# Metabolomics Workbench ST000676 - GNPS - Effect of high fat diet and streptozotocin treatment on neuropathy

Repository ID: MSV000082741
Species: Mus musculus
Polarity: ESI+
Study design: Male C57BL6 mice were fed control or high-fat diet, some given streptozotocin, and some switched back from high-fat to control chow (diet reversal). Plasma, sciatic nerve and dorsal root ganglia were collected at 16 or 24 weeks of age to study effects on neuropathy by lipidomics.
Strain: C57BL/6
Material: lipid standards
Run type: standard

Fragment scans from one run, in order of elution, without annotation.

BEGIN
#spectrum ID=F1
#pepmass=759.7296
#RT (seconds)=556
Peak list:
59.059|36
97.074|16
97.080|47
100.114|47
102.090|542
102.126|64
337.241|464
339.253|29
369.194|61
636.539|40
640.626|999
640.673|120
696.566|333
696.589|69
696.608|125
699.609|264
700.518|42
END

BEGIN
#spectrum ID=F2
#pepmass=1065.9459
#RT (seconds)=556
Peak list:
113.134|12
149.022|127
167.043|16
261.146|22
279.157|89
360.350|50
390.045|29
391.284|999
407.967|11
408.308|25
408.327|18
640.630|692
640.668|24
658.632|57
675.666|507
681.634|41
1005.925|23
1007.138|29
1065.942|564
END

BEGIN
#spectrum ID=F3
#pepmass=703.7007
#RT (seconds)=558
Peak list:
703.398|130
703.438|116
703.529|116
703.589|253
703.641|212
703.700|999
END

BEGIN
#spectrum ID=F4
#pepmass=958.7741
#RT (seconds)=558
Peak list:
301.142|232
663.428|11
663.466|31
679.636|21
680.500|13
680.623|999
821.470|11
898.475|10
958.778|573
END

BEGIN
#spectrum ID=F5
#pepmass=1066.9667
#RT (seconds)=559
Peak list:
149.021|39
391.278|684
391.297|509
392.283|574
640.632|489
641.638|999
676.628|251
676.660|335
676.696|168
680.651|252
END

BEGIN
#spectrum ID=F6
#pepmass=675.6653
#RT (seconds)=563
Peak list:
360.352|138
640.630|999
658.641|31
675.666|161
END

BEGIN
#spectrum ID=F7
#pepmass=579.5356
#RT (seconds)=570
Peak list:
301.141|999
579.535|281
END

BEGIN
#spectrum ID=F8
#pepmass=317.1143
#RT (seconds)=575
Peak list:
80.948|14
88.115|10
128.957|30
128.972|6
197.104|39
210.993|77
256.966|128
257.966|9
299.172|18
300.241|28
317.115|999
END

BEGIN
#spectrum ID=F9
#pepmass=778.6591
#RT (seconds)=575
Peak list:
164.984|12
193.017|29
209.011|28
221.048|109
235.028|20
237.039|29
237.049|14
461.296|74
473.329|208
489.322|11
489.347|13
491.336|17
521.463|11
713.581|27
718.467|12
725.608|71
731.572|19
731.592|14
743.623|935
760.658|39
761.638|126
778.665|999
END

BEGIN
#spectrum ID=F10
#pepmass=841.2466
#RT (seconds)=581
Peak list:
207.032|31
221.087|41
223.062|91
266.996|60
267.017|50
281.052|231
297.087|85
341.015|182
355.068|370
371.103|573
372.104|78
415.040|31
429.087|189
445.119|232
503.119|85
519.142|75
651.153|19
775.544|21
776.544|35
780.908|14
781.461|64
841.245|999
END

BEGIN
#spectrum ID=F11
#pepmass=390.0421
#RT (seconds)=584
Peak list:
95.084|98
111.093|211
149.022|489
276.895|999
279.162|669
294.907|344
304.899|699
329.861|727
355.059|189
END

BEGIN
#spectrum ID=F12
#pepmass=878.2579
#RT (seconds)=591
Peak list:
207.034|27
221.080|12
223.065|61
267.000|73
281.050|182
297.082|82
341.018|159
355.071|466
371.102|475
372.108|22
429.091|220
445.120|257
503.108|63
519.154|15
878.256|999
END
